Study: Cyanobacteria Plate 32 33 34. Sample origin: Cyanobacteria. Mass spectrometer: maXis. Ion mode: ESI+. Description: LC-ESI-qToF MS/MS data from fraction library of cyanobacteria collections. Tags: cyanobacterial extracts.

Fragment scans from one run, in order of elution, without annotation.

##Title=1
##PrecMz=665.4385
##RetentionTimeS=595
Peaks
665.438; 100
449.289; 10
663.421; 6
395.276; 4
662.455; 4
566.385; 4
661.469; 4
663.480; 4
385.218; 3
254.101; 3
413.230; 3
311.076; 3
248.133; 3
494.257; 2
579.381; 2
241.177; 2
161.121; 2
314.191; 2

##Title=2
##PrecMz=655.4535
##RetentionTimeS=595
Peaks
653.297; 100
655.453; 73
579.260; 40
317.207; 32
465.226; 28
580.262; 21
361.233; 16
503.242; 15
318.211; 15
535.272; 14
216.139; 13
480.249; 12
581.276; 10
227.162; 9
653.392; 8
479.242; 8
536.267; 8
362.230; 7
149.132; 7
594.293; 7
168.075; 7
504.256; 7
562.255; 6
315.196; 6
219.171; 5
173.115; 5
507.270; 5
316.192; 5
593.405; 5
563.382; 5
653.939; 5
379.205; 5
173.136; 5
163.117; 4
466.225; 4
159.113; 4

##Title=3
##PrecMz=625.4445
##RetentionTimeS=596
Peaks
625.445; 100
347.219; 24
249.146; 8
622.397; 6
348.223; 6
623.412; 3
622.026; 3
227.163; 2
406.263; 2
172.096; 2
254.100; 2
315.194; 1
349.222; 1
433.284; 1
405.261; 1
250.150; 1
301.215; 1
229.167; 1
623.283; 1
407.266; 1
623.033; 1
432.284; 1
431.277; 1
371.226; 1
195.135; 1
228.165; 1
623.538; 1
177.128; 1
393.968; 1
621.400; 1
316.200; 1

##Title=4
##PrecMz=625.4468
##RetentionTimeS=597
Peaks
625.447; 100
347.220; 35
249.147; 10
348.223; 6
315.195; 3
250.150; 2
301.214; 2
227.163; 2

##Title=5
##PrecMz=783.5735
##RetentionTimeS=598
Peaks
393.298; 100
413.267; 39
394.301; 21
414.269; 13
301.142; 4

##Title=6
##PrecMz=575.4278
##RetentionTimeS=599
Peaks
575.429; 100
321.202; 14
558.523; 13
249.145; 11
274.246; 8
347.219; 5
559.529; 4
227.173; 4
196.136; 4
229.173; 3
299.197; 3
277.209; 3
250.146; 3
275.201; 3
257.229; 3
188.093; 3
119.083; 3
185.116; 3
201.161; 3
540.502; 3

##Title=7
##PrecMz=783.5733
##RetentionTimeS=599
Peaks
393.297; 100
413.264; 49
394.299; 15
414.270; 15
301.140; 4
395.302; 4
117.090; 3
189.016; 3
415.269; 3

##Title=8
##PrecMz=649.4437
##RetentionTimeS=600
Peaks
649.444; 100
371.218; 28
372.221; 13
273.145; 10
274.150; 3
159.118; 3
323.196; 2
339.193; 2
301.212; 2
227.162; 2
271.136; 2
647.425; 2
205.123; 1
157.102; 1
413.253; 1
173.130; 1
302.144; 1
137.098; 1
579.262; 1
465.232; 1
479.251; 1
170.103; 1
131.085; 1
219.144; 1
349.234; 1
395.272; 1
252.160; 1
295.229; 1
307.227; 1
646.327; 1
135.077; 1
242.181; 1
117.074; 1
350.233; 1

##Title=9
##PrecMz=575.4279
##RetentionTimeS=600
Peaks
575.428; 100
321.201; 19
274.250; 11
558.521; 10
249.145; 9
347.220; 8
216.141; 7
573.405; 7
277.213; 6
96.082; 6
179.180; 6
559.523; 5
380.362; 4
560.534; 4
361.236; 4
540.510; 4
109.104; 4
181.104; 4
228.163; 4
275.238; 4
292.266; 4
275.204; 4
322.213; 4
387.248; 4
276.246; 3
107.083; 3
539.423; 3

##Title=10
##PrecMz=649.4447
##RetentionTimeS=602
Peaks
649.444; 100
371.219; 25
273.146; 12
372.222; 7
227.165; 3
339.191; 3
647.420; 2
274.152; 2
349.235; 2
301.138; 2
395.278; 2
157.098; 2
271.128; 2
347.226; 2
579.258; 2
337.175; 1
338.175; 1
159.115; 1
340.193; 1
145.103; 1
257.120; 1
281.194; 1
301.211; 1
254.103; 1
646.466; 1
396.281; 1
228.168; 1
156.086; 1
511.174; 1
131.086; 1
199.107; 1
172.097; 1
277.217; 1
219.157; 1
374.695; 1
385.286; 1

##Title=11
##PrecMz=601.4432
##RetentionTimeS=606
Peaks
601.442; 100
599.430; 47
275.200; 13
349.231; 9
599.523; 9
347.221; 8
291.110; 8
598.419; 7
131.085; 7
216.138; 7
345.209; 6
276.204; 6
348.221; 5
598.503; 5
291.196; 5
553.407; 5
257.191; 4
146.104; 4

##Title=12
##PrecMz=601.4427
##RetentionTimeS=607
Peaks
601.443; 100
599.427; 20
347.218; 13
348.225; 5
249.144; 4
313.174; 4
309.231; 4
321.205; 3
345.207; 3
346.206; 3
598.407; 3
131.086; 3
193.074; 3
274.188; 3
193.119; 2
245.115; 2
598.509; 2
567.393; 2
247.133; 2
303.232; 2
273.182; 2
291.190; 2
135.116; 2
268.121; 2
339.189; 2
